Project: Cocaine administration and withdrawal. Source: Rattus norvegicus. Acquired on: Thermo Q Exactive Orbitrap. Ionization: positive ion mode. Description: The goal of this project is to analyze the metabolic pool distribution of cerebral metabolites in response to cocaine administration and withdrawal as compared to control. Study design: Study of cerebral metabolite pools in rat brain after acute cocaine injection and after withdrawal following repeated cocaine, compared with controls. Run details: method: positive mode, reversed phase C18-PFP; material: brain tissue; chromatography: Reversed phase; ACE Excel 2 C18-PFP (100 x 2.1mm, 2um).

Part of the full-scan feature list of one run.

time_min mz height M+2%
4.56 336.2 3.2e4 -
4.56 905.3 3.2e4 -
4.56 582.2 3.1e4 -
4.56 787.3 3.0e4 -
4.57 488.5 6.8e4 -
4.57 895.8 6.6e4 -
4.57 894.9 5.5e4 -
4.57 602.4 3.6e4 -
4.57 481.7 3.5e4 -
4.57 471.2 3.1e4 -
4.57 598.6 3.0e4 -
4.57 901.3 3.0e4 -
4.57 592.8 2.9e4 -
4.57 926.2 2.9e4 -
4.57 890.6 2.9e4 -
4.58 408.3 1.1e5 15
4.58 601.9 6.2e4 -
4.58 833.5 5.5e4 -
4.58 827.5 5.2e4 -
4.58 835.0 3.6e4 -
4.58 588.9 3.5e4 -
4.58 601.0 2.9e4 -
4.58 497.3 1.0e5 -
4.58 612.9 7.6e4 -
4.58 494.0 4.2e4 -
4.58 211.2 3.8e4 -
4.59 608.7 5.6e4 -
4.59 174.2 4.7e4 -
4.59 615.0 4.1e4 -
4.59 502.9 3.9e4 -
4.59 499.3 3.8e4 -
4.60 268.9 7.7e4 -
4.60 623.8 6.0e4 -
4.60 619.5 4.6e4 -
4.60 339.2 4.3e4 -
4.60 241.2 3.7e4 -
4.60 502.4 3.4e4 -
4.60 611.1 3.0e4 -
4.61 639.2 1.2e5 -
4.61 515.0 1.2e5 -
4.61 191.1 6.6e4 -
4.61 317.3 6.0e4 -
4.61 634.8 5.7e4 -
4.61 316.3 5.4e4 -
4.61 511.6 5.1e4 -
4.61 626.3 3.1e4 -
4.61 650.2 1.1e5 -
4.61 177.0 9.6e4 -
4.61 516.9 4.4e4 -
4.62 533.6 1.2e5 22
4.62 175.0 6.8e4 -
4.62 645.8 6.8e4 -
4.62 525.5 5.0e4 -
4.62 641.5 4.8e4 -
4.62 656.7 4.6e4 -
4.62 522.2 4.3e4 -
4.62 637.2 3.6e4 -
4.62 520.1 3.5e4 -
4.62 517.9 3.1e4 -
4.62 521.0 3.0e4 -
4.63 661.2 1.0e5 -
4.63 204.2 1.0e5 -
4.63 538.2 5.8e4 -
4.63 529.1 4.5e4 -
4.63 652.4 3.9e4 -
4.63 394.4 3.8e4 -
4.63 530.1 3.4e4 -
4.63 648.1 3.3e4 -
4.64 672.1 1.1e5 -
4.64 663.5 4.9e4 -
4.64 667.9 4.9e4 -
4.64 527.3 4.4e4 -
4.64 674.6 4.1e4 -
4.64 536.2 3.4e4 -
4.64 95.5 6.0e4 -
4.64 536.6 5.9e4 -
4.64 679.0 4.1e4 -
4.64 546.2 4.1e4 -
4.64 539.8 3.6e4 -
4.65 694.2 1.3e5 -
4.65 173.0 1.2e5 -
4.65 93.1 8.3e4 -
4.65 555.4 7.3e4 -
4.65 546.8 6.1e4 -
4.65 552.8 3.7e4 -
4.65 97.9 3.7e4 -
4.65 301.3 3.4e4 -
4.66 204.9 1.0e5 -
4.66 556.0 6.6e4 -
4.66 552.0 5.9e4 -
4.66 548.6 5.5e4 -
4.66 689.7 4.6e4 -
4.66 549.7 4.5e4 -
4.66 564.1 4.2e4 -
4.66 696.5 3.1e4 -
4.66 705.1 1.2e5 -
4.66 566.4 8.1e4 -
4.66 564.8 7.7e4 -
4.66 557.4 7.0e4 -
4.66 563.1 5.5e4 -
